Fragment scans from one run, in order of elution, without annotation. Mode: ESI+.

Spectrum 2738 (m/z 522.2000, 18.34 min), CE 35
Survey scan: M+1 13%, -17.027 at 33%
Product m/z	I
512.5640	12
504.4750	41
486.9388	100
486.1474	54
433.3579	4
344.8475	4
342.8297	21
324.9291	72
288.9415	7

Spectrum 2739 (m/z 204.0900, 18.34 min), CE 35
Product m/z	I
187.1208	10
185.9708	95
174.0930	7
167.9668	100
161.8674	3
156.0007	23
149.9853	9
144.9882	20
143.8309	43
137.9074	21
126.9404	6
126.0332	29
95.8648	32
84.9280	4

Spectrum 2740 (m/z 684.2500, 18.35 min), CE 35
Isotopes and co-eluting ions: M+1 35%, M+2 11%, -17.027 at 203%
Product m/z	I
647.7614	32
503.7332	100

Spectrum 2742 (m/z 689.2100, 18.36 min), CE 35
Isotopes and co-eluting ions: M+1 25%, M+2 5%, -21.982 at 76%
Product m/z	I
672.2617	4
629.3726	48
569.2897	16
527.2356	91
509.2971	100
467.1107	10
365.2651	4
347.2396	26
305.1568	5

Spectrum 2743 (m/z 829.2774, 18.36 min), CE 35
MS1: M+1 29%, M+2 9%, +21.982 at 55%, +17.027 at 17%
Product m/z	I
768.9918	66
746.9177	100
489.4685	51

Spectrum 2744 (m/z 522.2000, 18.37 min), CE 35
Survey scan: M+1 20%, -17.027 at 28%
Product m/z	I
504.4880	48
487.3923	6
486.7047	100
485.7100	50
449.1290	7
411.1805	9
345.0754	6
342.9343	17
339.7890	4
324.9086	94
289.1018	14
162.9387	11

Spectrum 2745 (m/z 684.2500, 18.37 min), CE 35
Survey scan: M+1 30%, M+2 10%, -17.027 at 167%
Product m/z	I
668.3268	24
667.0577	52
666.0443	100
639.7221	62
525.8810	21
504.2930	48
486.5116	26
428.8801	32
347.0544	48
341.0294	26
325.0713	46
242.1458	42

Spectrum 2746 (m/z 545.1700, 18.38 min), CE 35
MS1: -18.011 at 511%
Product m/z	I
526.9387	13
509.2315	7
496.6747	16
485.4290	13
455.0386	4
382.3625	7
381.2175	3
365.1975	100

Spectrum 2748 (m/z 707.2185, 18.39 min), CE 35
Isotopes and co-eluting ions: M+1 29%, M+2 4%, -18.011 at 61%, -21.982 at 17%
Product m/z	I
402.5045	9
394.0174	4
365.2331	100

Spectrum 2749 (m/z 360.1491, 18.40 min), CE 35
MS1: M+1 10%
Product m/z	I
342.9631	9
342.1577	11
325.0603	100
288.9279	4
162.9920	4

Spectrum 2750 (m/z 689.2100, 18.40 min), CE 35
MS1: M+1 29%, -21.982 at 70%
Product m/z	I
671.3434	5
629.3297	28
599.4504	3
569.2047	5
528.2793	4
527.2521	100
510.3555	4
509.2670	39
365.1049	18
347.1844	17

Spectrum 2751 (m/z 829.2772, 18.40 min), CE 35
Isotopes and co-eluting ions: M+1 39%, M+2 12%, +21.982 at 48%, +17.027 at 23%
Product m/z	I
810.8804	100
768.5580	40

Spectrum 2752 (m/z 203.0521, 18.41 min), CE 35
Product m/z	I
186.0029	7
185.0551	100
174.8824	23
172.9879	12
157.1671	8
143.0507	7
138.8546	8
126.9124	9
113.0242	28
86.0198	3

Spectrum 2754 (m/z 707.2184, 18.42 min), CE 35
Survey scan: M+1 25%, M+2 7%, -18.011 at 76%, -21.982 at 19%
Product m/z	I
365.1760	100

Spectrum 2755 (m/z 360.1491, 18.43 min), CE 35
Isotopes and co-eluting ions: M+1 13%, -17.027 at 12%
Product m/z	I
342.9145	6
342.0265	9
324.9012	100

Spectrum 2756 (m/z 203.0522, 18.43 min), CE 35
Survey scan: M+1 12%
Product m/z	I
185.0167	100
175.1198	5
173.9726	6
167.0456	4
143.8519	4
143.0964	26
138.9955	28
112.8458	19
87.9590	3

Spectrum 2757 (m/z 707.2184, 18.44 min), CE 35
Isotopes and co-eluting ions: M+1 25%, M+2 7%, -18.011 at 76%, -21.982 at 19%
Product m/z	I
616.6285	6
589.9993	4
366.2571	66
365.2457	100

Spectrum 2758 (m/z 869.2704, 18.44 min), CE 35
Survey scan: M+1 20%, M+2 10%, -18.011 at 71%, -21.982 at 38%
Product m/z	I
706.0701	47
527.2589	100

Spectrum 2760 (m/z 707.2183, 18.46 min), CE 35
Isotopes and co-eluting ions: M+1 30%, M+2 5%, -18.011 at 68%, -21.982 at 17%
Product m/z	I
365.1306	100

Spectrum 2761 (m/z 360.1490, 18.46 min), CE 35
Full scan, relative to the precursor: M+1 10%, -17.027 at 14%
Product m/z	I
342.9445	6
342.0698	9
324.9330	100
289.0077	4
162.8856	4

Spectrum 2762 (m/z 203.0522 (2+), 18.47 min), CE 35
Product m/z	I
259.0938	4
185.0769	100
182.0288	30
175.1922	5
167.2955	5
165.5894	39
159.0953	16
145.1209	10
143.0308	35
138.9633	37
114.8456	14
112.9976	21

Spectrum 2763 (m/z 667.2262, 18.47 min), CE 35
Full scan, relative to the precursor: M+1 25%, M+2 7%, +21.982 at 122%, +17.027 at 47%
Product m/z	I
549.3516	19
527.3467	59
505.2906	16
486.7493	65
324.9821	100

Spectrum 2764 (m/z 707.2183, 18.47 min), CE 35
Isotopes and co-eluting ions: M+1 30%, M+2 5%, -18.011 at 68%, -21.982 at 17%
Product m/z	I
662.4545	7
651.6483	11
621.5426	7
366.2242	100
365.0245	70

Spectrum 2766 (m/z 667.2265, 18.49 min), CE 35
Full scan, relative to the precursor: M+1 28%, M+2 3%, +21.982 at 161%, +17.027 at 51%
Product m/z	I
632.0183	37
607.8134	16
595.6852	20
576.8455	23
540.9327	19
527.3165	34
486.8453	100
262.9347	5

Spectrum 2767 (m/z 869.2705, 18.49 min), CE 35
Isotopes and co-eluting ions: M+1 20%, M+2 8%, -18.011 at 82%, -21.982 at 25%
Product m/z	I
664.8447	39
581.5456	24
527.1746	100
326.1365	36

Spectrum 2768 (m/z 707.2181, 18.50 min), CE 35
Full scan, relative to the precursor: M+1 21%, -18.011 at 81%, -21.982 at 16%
Product m/z	I
578.4655	78
366.0508	90
365.3337	100

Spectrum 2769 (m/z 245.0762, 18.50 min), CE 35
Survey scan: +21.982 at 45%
Product m/z	I
226.9803	9
209.0476	100
179.0051	24
155.0891	8

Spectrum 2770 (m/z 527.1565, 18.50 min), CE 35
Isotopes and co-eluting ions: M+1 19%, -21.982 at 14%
Product m/z	I
510.4208	4
509.3050	11
468.1143	4
467.2883	17
437.3924	4
366.1909	46
365.2167	100
348.2791	14
347.2524	42

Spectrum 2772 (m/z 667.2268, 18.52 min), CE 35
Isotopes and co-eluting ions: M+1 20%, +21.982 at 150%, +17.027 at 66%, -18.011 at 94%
Product m/z	I
649.0443	100
648.3333	30
630.7748	48
527.3165	100
486.7992	17
324.8002	58

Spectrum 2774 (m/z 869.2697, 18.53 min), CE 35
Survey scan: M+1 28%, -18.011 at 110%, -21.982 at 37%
Product m/z	I
832.8541	31
748.2786	87
706.2154	50
543.2802	100
527.5320	69
526.7639	88
437.1407	18
418.4469	29
273.3414	72

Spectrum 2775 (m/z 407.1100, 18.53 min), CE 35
Product m/z	I
389.2223	62
348.2906	6
347.2165	100
326.2977	3
287.1260	10
245.1623	15
227.0619	7
203.0722	26

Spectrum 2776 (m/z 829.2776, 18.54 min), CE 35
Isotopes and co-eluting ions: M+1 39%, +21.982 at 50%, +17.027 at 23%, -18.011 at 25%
Product m/z	I
811.9940	59
770.2362	46
740.1219	61
712.4758	100
590.9709	77

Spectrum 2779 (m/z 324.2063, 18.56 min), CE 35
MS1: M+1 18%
Product m/z	I
306.0486	4
268.2327	100

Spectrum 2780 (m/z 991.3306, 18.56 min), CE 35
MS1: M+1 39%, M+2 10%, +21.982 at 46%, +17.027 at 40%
Product m/z	I
873.3402	100
761.3531	86
487.2292	90
291.0925	49

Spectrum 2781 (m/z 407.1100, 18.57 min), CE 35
Product m/z	I
389.1498	100
371.2178	4
348.3258	5
347.1972	85
317.2334	3
287.2047	7
244.9949	7
227.0704	5
203.1148	14

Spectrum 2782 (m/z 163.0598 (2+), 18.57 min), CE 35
Product m/z	I
144.9688	47
134.9173	26
134.2699	7
126.8209	6
117.0215	100
96.9223	5

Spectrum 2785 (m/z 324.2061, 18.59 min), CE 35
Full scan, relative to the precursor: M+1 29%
Product m/z	I
268.1546	100

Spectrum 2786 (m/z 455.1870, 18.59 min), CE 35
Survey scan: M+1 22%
Product m/z	I
427.2555	5
339.0089	24
329.2342	4
292.9684	5
275.1627	4
227.9257	100

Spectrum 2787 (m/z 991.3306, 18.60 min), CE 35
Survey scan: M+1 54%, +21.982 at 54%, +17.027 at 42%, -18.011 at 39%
Product m/z	I
869.0922	32
552.8550	34
547.5790	100
525.5825	26
472.7079	40
363.0012	24

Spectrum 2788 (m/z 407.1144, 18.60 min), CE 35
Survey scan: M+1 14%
Product m/z	I
389.0157	100
347.1856	56
290.8102	5
288.9676	9
227.1558	28
203.0921	32

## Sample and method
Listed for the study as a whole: food metagenome, blank sample
Mass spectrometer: LTQ-FT (Thermo Fisher Scientific)
Sample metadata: organism: food metagenome; food: Bread
Study: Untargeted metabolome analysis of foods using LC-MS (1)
